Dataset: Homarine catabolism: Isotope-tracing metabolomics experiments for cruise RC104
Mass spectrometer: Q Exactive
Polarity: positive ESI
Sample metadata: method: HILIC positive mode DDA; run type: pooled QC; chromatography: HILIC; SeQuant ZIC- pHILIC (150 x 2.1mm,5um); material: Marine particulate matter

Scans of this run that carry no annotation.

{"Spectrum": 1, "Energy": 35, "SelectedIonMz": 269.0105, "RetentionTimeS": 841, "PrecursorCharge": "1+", "ms2": {"72.9901": 133, "73.9354": 133, "128.9538": 999, "134.9989": 249, "148.9815": 122, "153.0095": 466, "158.0150": 302, "176.0254": 545, "181.0307": 155, "199.0412": 209}}

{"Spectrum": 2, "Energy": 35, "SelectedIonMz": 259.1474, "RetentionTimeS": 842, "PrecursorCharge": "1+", "ms2": {"93.0706": 109, "104.9555": 98, "130.0858": 102, "131.0854": 113, "166.8934": 99, "183.2256": 91, "209.9680": 157, "212.9622": 321, "212.9767": 826, "212.9874": 187, "217.1591": 186, "220.0081": 224, "220.0205": 191, "230.9336": 210, "230.9644": 148, "231.1742": 167, "235.9922": 999, "236.0041": 179, "241.1593": 181, "243.9304": 117, "248.9437": 163}}

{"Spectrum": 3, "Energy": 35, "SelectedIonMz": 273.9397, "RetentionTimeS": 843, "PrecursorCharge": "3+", "ms2": {"59.2643": 142, "63.9175": 132, "69.1592": 125, "69.3014": 148, "76.8392": 144, "90.1318": 137, "100.6933": 145, "106.0868": 199, "139.0938": 132, "175.9313": 137, "188.3191": 159, "206.9344": 870, "218.6209": 811, "224.9445": 999, "230.0309": 202, "247.9601": 201, "250.9120": 152, "268.9330": 199, "268.9466": 263, "283.2275": 145, "286.9443": 482, "559.5648": 184}}

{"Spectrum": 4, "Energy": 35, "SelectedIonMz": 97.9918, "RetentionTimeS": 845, "ms2": {"56.9656": 999}}

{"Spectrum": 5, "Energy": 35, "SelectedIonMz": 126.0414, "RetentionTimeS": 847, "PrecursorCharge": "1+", "ms2": {"84.9602": 252, "85.0515": 360, "91.0813": 247, "101.0257": 458, "102.0223": 999, "102.9380": 288, "103.0258": 851, "103.9063": 226, "109.0054": 950, "119.0361": 523, "120.0329": 503, "121.0154": 761, "121.0364": 510}}

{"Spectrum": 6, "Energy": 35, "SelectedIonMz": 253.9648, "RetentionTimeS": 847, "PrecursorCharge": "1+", "ms2": {"212.9384": 999, "230.9489": 890, "248.9465": 166, "253.9647": 138}}

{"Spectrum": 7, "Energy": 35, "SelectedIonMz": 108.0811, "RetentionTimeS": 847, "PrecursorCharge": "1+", "ms2": {"65.0400": 15, "67.0378": 17, "85.9031": 18, "108.0812": 999}}

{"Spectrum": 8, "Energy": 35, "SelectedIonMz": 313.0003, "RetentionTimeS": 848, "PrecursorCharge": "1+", "ms2": {"85.8713": 75, "91.0548": 999, "128.8487": 90, "149.0235": 334, "176.0259": 206, "184.1104": 74, "193.1341": 102, "219.2645": 277, "222.9120": 82, "230.7427": 77, "264.9256": 83, "271.9298": 101, "286.9064": 779, "286.9232": 133, "289.9409": 227, "299.3360": 82, "304.9169": 827, "307.9383": 158}}

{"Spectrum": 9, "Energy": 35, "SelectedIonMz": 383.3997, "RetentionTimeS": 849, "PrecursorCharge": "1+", "ms2": {"52.9070": 172, "115.9432": 168, "118.9566": 164, "152.9335": 156, "193.1340": 276, "217.1316": 999, "248.9462": 175, "254.7185": 206, "266.9578": 597, "282.9354": 552, "290.9256": 221, "301.9991": 210, "303.7838": 183}}

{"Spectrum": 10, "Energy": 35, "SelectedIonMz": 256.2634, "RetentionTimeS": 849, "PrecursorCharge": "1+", "ms2": {"88.0762": 133, "134.9842": 60, "148.9432": 93, "166.9547": 61, "170.9257": 109, "191.9574": 264, "192.9547": 108, "206.9340": 198, "208.9673": 239, "209.9679": 966, "210.9648": 220, "214.9360": 610, "224.9450": 294, "226.9783": 89, "227.9782": 132, "229.9169": 96, "230.9489": 67, "232.9470": 639, "232.9838": 159, "250.9466": 243, "250.9803": 88, "256.2637": 999}}

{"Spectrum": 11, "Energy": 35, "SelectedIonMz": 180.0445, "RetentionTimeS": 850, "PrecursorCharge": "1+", "ms2": {"56.9656": 746, "97.9918": 311, "116.0023": 559, "134.0127": 999, "134.9992": 77, "139.0179": 36, "152.0231": 216, "153.0097": 113, "156.9811": 50, "157.0287": 112, "174.9847": 71, "174.9919": 133, "176.0254": 54}}

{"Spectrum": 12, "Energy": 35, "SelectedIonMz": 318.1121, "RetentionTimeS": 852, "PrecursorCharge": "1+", "ms2": {"112.8570": 44, "137.9044": 41, "177.8925": 39, "201.0069": 58, "206.9342": 39, "219.0176": 109, "224.9452": 58, "230.0335": 115, "248.0442": 423, "254.0332": 208, "254.0704": 42, "268.0492": 74, "270.0648": 199, "272.0441": 142, "272.0804": 161, "286.0595": 56, "288.0758": 122, "290.0909": 701, "292.9238": 85, "295.0963": 673, "313.1066": 999, "318.1124": 121}}

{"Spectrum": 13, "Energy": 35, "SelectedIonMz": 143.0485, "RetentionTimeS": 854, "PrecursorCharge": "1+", "ms2": {"60.9585": 253, "66.8869": 125, "79.0223": 117, "94.8679": 124, "114.1153": 236, "119.9881": 149, "120.0239": 999, "120.0328": 191, "137.9982": 589}}

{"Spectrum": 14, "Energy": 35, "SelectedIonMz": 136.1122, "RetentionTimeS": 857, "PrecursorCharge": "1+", "ms2": {"121.0890": 16, "136.1122": 999}}

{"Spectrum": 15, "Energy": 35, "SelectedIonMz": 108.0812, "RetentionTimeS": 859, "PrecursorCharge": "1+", "ms2": {"50.2889": 14, "54.8320": 15, "64.2761": 19, "76.2638": 15, "85.8884": 16, "88.2274": 15, "93.3822": 15, "103.5224": 20, "105.6646": 17, "108.0812": 999}}

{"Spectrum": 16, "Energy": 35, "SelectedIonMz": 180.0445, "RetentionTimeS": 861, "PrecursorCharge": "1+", "ms2": {"56.9656": 650, "97.9919": 295, "116.0023": 626, "134.0127": 999, "134.9992": 110, "139.0178": 54, "142.1133": 34, "152.0233": 220, "153.0095": 78, "156.9808": 85, "157.0285": 97, "158.0150": 51, "160.1870": 34, "174.9846": 71, "174.9917": 177, "176.0256": 70}}

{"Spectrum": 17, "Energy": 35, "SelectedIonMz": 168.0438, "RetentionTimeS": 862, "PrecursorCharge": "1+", "ms2": {"80.9532": 45, "84.0120": 63, "85.9556": 47, "95.0980": 43, "102.0224": 765, "120.0327": 537, "122.0119": 300, "125.0384": 63, "126.0777": 57, "131.0200": 46, "140.0045": 96, "140.0224": 145, "141.9819": 39, "143.0480": 46, "144.9698": 58, "145.0097": 243, "145.0279": 999, "163.0203": 262, "163.0383": 320, "168.0437": 122}}

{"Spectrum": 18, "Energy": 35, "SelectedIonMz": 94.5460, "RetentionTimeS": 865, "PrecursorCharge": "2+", "ms2": {"71.0298": 999, "71.5300": 255, "72.0286": 219, "80.0350": 221, "80.5352": 76, "81.0338": 71, "82.5378": 174, "83.0382": 60, "83.5366": 41, "100.0249": 34, "105.0452": 33}}

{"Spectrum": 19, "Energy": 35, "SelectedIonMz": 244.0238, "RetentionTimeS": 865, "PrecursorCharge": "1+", "ms2": {"82.0143": 43, "100.0248": 331, "118.0352": 295, "179.9811": 347, "197.9918": 999, "202.9974": 175, "215.9563": 112, "221.0081": 200, "226.1803": 53, "233.9671": 132, "238.9348": 88, "238.9726": 97}}

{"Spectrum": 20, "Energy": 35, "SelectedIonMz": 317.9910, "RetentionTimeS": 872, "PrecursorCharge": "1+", "ms2": {"74.0035": 84, "78.0554": 92, "109.9088": 94, "163.8857": 94, "178.1420": 90, "197.9924": 99, "241.9675": 93, "242.9303": 89, "248.0439": 383, "252.3068": 84, "254.0338": 109, "268.0486": 93, "270.0643": 161, "271.0612": 93, "290.0900": 574, "295.0964": 697, "313.1069": 999}}

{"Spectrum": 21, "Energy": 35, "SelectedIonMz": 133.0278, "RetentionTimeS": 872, "ms2": {"62.3774": 797, "63.9727": 792, "68.3135": 912, "73.6368": 959, "76.5923": 899, "77.5940": 901, "80.2751": 999, "82.5299": 811, "84.6364": 758, "101.7897": 874}}

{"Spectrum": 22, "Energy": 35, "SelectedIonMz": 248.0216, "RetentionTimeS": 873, "ms2": {"55.0730": 123, "55.0777": 112, "78.9382": 115, "104.9332": 121, "112.1004": 135, "116.0017": 132, "128.8261": 121, "133.0278": 999, "217.1740": 142}}

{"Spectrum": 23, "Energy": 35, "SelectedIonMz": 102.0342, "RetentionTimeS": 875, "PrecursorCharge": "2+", "ms2": {"51.5171": 65, "56.0503": 88, "56.9656": 734, "57.0706": 64, "58.0660": 162, "59.0612": 69, "60.9585": 753, "67.5106": 250, "70.0135": 64, "71.9371": 61, "74.0609": 385, "74.0972": 274, "76.5158": 160, "79.0186": 999, "88.0238": 672, "90.5265": 236, "97.0082": 191, "99.5317": 116, "112.1615": 61, "119.8640": 57, "120.0237": 59, "124.1879": 57}}

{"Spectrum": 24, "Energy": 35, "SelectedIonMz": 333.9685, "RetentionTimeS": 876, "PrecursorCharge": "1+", "ms2": {"81.9525": 196, "104.9887": 293, "170.9854": 220, "220.0088": 270, "220.0172": 999, "269.9254": 999, "273.9706": 245, "278.1474": 207, "287.9363": 560, "288.0574": 741, "306.0681": 921, "306.2487": 232}}

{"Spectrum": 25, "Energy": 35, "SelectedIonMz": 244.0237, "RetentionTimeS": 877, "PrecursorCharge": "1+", "ms2": {"82.0144": 64, "100.0248": 402, "118.0352": 226, "179.9812": 382, "197.9919": 999, "202.9974": 135, "221.0078": 162}}

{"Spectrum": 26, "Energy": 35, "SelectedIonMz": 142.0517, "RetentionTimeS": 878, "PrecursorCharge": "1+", "ms2": {"57.0360": 681, "61.0497": 600, "61.9293": 647, "72.0738": 715, "96.0529": 816, "113.1081": 659, "118.9677": 999, "137.0018": 762}}

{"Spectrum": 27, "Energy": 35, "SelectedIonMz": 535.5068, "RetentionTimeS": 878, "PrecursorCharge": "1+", "ms2": {"63.8980": 111, "63.9528": 125, "63.9885": 121, "100.0853": 119, "133.0280": 999, "176.8738": 129, "180.1554": 111, "212.1509": 126, "230.9952": 276, "231.9651": 122, "248.0219": 651, "363.0162": 442}}

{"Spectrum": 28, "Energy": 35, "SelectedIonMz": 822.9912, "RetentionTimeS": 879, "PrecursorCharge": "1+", "ms2": {"133.0279": 846, "230.9952": 278, "248.0216": 999, "345.9890": 106, "363.0155": 637, "478.0098": 122, "593.0052": 40}}

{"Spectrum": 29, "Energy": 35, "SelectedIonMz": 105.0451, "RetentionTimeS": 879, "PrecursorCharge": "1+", "ms2": {"50.9327": 832, "63.8829": 862, "70.9636": 999, "74.0214": 975}}

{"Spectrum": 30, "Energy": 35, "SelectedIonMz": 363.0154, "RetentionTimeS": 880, "ms2": {"70.0077": 37, "116.0015": 39, "133.0279": 999, "153.8813": 40, "157.8006": 38, "217.7637": 240, "229.0756": 40, "230.9950": 73}}

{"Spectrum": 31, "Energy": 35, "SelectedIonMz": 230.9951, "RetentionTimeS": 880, "ms2": {"56.0114": 295, "141.0006": 250, "153.0280": 249, "158.0271": 486, "173.1658": 293, "214.0906": 340, "216.0693": 321, "220.2296": 999, "227.9639": 281}}

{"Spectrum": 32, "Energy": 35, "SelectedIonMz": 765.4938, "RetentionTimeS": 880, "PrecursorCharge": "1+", "ms2": {"133.0280": 999, "230.9953": 249, "248.0218": 803, "363.0160": 247, "478.0101": 181, "593.0049": 179, "707.9995": 31}}

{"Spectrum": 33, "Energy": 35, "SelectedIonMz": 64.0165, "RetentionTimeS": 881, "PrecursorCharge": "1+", "ms2": {"63.9227": 999}}

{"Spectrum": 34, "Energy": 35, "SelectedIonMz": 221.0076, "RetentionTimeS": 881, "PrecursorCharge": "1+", "ms2": {"56.9656": 58, "82.0144": 39, "100.0248": 362, "118.0352": 433, "136.0456": 271, "141.0509": 39, "162.0998": 56, "174.9389": 221, "174.9468": 31, "179.9812": 413, "192.9493": 449, "197.9544": 77, "197.9919": 999, "202.9974": 104, "210.9599": 46, "215.9650": 171, "216.0024": 312, "218.9071": 52, "221.0076": 130}}

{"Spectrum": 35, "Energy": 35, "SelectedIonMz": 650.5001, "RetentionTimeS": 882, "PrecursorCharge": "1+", "ms2": {"116.0014": 37, "116.0920": 30, "133.0279": 999, "230.9954": 204, "248.0218": 819, "363.0158": 315, "403.6704": 31, "478.0106": 232, "593.0016": 55}}

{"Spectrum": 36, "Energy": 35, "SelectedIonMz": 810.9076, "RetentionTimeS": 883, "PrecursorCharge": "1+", "ms2": {"218.0337": 132, "252.9644": 544, "253.9483": 53, "270.9749": 270, "271.9595": 57, "350.9319": 349, "367.9588": 66, "368.9423": 373, "391.9599": 31, "448.8999": 41, "465.9260": 999}}

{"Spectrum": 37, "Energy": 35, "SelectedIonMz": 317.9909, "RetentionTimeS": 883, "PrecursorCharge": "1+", "ms2": {"51.0049": 184, "61.8988": 195, "82.0434": 175, "106.0273": 219, "111.8542": 188, "197.9916": 293, "201.1984": 202, "220.0240": 184, "248.0434": 536, "289.2114": 195, "290.0907": 948, "295.0960": 810, "313.1074": 999}}

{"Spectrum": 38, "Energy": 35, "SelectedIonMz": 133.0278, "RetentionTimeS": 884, "ms2": {"58.2080": 740, "64.1651": 815, "69.6475": 844, "72.5256": 893, "75.6156": 951, "79.0093": 999, "80.6474": 817, "82.4853": 899, "82.5047": 863, "82.5074": 839, "91.1469": 869, "94.7102": 902, "129.9436": 894}}

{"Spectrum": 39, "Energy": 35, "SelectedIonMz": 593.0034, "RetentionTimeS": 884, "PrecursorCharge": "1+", "ms2": {"133.0281": 891, "227.0072": 40, "230.9955": 285, "248.0219": 999, "286.2829": 31, "359.2812": 30, "363.0176": 60}}

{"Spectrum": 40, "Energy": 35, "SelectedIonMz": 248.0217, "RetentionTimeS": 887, "ms2": {"58.8695": 171, "59.8360": 192, "69.5443": 180, "107.2922": 173, "118.5115": 178, "131.0418": 190, "133.0279": 999, "226.9635": 347}}

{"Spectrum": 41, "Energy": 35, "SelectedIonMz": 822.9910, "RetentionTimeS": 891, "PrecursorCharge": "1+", "ms2": {"133.0279": 831, "220.0138": 46, "230.9952": 306, "248.0217": 999, "345.9889": 111, "363.0157": 516, "460.9827": 34, "478.0101": 93, "593.0042": 44}}

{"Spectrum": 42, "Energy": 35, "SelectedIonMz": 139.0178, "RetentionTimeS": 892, "ms2": {"56.9656": 999, "94.0958": 68, "97.9920": 82, "111.0924": 85, "116.0023": 94, "134.0130": 70, "137.0485": 68}}

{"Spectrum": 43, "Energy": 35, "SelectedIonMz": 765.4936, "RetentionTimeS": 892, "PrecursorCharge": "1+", "ms2": {"56.9055": 36, "63.0956": 42, "130.8475": 43, "133.0280": 999, "217.7451": 86, "217.7576": 259, "230.9953": 213, "247.9117": 44, "248.0219": 882, "274.1085": 49, "363.0158": 241, "375.8052": 49, "423.4780": 52, "478.0109": 164, "510.9812": 46, "593.0052": 139, "627.8113": 47}}

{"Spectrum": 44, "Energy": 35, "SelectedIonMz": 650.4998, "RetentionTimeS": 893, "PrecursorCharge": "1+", "ms2": {"63.9085": 67, "65.9132": 75, "81.9971": 74, "133.0279": 999, "136.9134": 74, "218.8968": 370, "230.9953": 195, "248.0219": 927, "363.0163": 303, "478.0092": 176, "571.6359": 86}}

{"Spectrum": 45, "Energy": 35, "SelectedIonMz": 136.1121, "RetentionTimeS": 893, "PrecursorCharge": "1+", "ms2": {"121.0891": 17, "136.1122": 999}}

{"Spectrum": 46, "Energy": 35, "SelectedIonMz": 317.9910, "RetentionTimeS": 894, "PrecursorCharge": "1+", "ms2": {"85.8820": 101, "88.0396": 105, "197.0083": 141, "197.9927": 165, "224.7768": 158, "248.0444": 497, "254.0333": 264, "270.0648": 146, "272.0439": 193, "290.0904": 745, "295.0953": 520, "313.1065": 999}}

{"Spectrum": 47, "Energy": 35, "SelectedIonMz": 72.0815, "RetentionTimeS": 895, "ms2": {"55.0551": 219, "57.0581": 74, "72.0815": 999}}

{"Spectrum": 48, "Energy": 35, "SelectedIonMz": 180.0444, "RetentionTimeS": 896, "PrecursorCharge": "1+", "ms2": {"56.9656": 657, "82.0145": 64, "97.9918": 200, "100.0248": 452, "116.0022": 508, "118.0352": 361, "123.0404": 42, "134.0126": 999, "139.0182": 47, "152.0231": 224, "152.1068": 33, "157.0287": 157, "174.9389": 64, "174.9851": 52}}

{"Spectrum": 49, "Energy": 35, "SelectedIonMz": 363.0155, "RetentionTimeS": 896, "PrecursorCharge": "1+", "ms2": {"57.0708": 90, "74.0360": 79, "82.8881": 79, "89.9989": 73, "133.0279": 999, "147.1437": 76, "219.0569": 213, "251.0478": 166, "261.1956": 77, "307.1084": 82, "313.0921": 79, "338.3187": 79}}

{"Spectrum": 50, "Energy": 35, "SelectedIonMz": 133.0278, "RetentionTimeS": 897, "ms2": {"52.8755": 897, "53.8923": 953, "55.1184": 929, "55.4657": 913, "57.9985": 854, "59.0435": 886, "69.4085": 831, "72.6660": 955, "72.7205": 999, "76.3671": 943, "95.1980": 933, "99.8486": 992, "125.5992": 877}}

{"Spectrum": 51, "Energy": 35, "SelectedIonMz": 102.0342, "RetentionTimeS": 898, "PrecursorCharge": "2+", "ms2": {"56.0502": 64, "56.9656": 493, "57.0707": 54, "58.0659": 137, "59.0613": 64, "60.9585": 999, "67.5105": 181, "70.0133": 52, "72.0817": 64, "74.0607": 357, "74.0971": 208, "75.2679": 56, "76.5158": 184, "78.5004": 63, "79.0186": 559, "84.0815": 61, "88.0237": 474, "90.5264": 135, "97.0081": 451, "98.5054": 52, "120.0239": 101, "134.9501": 51}}

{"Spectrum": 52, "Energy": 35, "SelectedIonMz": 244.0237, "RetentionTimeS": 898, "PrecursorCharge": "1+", "ms2": {"82.0145": 72, "100.0249": 358, "118.0353": 252, "179.9813": 402, "197.9919": 999, "202.9975": 152, "218.9834": 36, "221.0079": 166}}

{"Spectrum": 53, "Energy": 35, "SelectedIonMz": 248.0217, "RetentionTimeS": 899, "ms2": {"63.9762": 225, "67.0049": 281, "133.0279": 999, "226.9641": 352}}

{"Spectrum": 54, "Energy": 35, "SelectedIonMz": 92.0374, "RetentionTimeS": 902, "ms2": {"52.0190": 999, "65.0268": 352, "79.0927": 108, "92.0376": 128}}

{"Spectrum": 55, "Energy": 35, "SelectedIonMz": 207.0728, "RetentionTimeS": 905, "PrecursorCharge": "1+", "ms2": {"64.0190": 328, "92.8674": 267, "100.0250": 298, "102.0223": 604, "107.9914": 269, "118.0354": 429, "120.0331": 314, "127.8577": 294, "130.8595": 281, "137.0546": 286, "143.0303": 999, "156.1929": 294, "167.8341": 268, "184.0457": 496, "201.9849": 650}}

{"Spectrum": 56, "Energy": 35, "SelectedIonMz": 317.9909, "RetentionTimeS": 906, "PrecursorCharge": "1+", "ms2": {"56.0841": 71, "67.0939": 71, "116.0154": 71, "182.8042": 68, "215.0406": 771, "215.0531": 169, "219.0171": 147, "230.0342": 121, "248.0439": 525, "254.0343": 233, "270.0649": 180, "272.0445": 185, "272.0809": 220, "277.9180": 78, "288.0755": 160, "289.9245": 123, "290.0904": 693, "295.0965": 559, "313.1066": 999}}

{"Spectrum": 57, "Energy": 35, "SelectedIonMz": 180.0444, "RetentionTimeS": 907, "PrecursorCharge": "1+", "ms2": {"56.9656": 592, "97.9919": 234, "100.0249": 148, "116.0023": 553, "118.0353": 130, "134.0127": 999, "152.0232": 253, "157.0286": 114, "174.9851": 99}}

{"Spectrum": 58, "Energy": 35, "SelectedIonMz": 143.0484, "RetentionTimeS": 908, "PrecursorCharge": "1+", "ms2": {"53.0186": 82, "54.9165": 75, "60.9585": 158, "75.0460": 81, "97.0081": 171, "100.8608": 91, "114.1157": 101, "119.9877": 127, "120.0239": 999, "137.9982": 369}}

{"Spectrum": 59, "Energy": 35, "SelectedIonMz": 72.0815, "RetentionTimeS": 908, "ms2": {"55.0551": 204, "56.0503": 10, "57.0581": 74, "72.0815": 999}}

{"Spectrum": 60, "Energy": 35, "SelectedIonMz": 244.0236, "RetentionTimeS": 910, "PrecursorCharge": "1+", "ms2": {"82.0144": 34, "100.0249": 383, "118.0352": 273, "179.9813": 430, "197.9919": 999, "202.9972": 172, "215.9565": 73, "217.9334": 42, "221.0077": 192, "233.9668": 69, "238.9350": 42, "238.9727": 57}}

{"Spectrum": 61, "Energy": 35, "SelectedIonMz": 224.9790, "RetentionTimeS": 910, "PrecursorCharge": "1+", "ms2": {"96.0814": 159, "134.9993": 71, "153.0097": 72, "158.0152": 90, "176.0256": 112, "178.9472": 399, "196.9579": 472, "201.9633": 999, "208.1810": 147, "218.9804": 62, "219.9739": 673, "224.9794": 141}}

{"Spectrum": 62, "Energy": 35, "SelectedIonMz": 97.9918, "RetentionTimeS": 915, "ms2": {"56.9656": 999}}

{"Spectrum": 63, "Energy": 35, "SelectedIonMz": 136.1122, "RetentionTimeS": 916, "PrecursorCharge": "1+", "ms2": {"121.0889": 17, "136.1122": 999}}
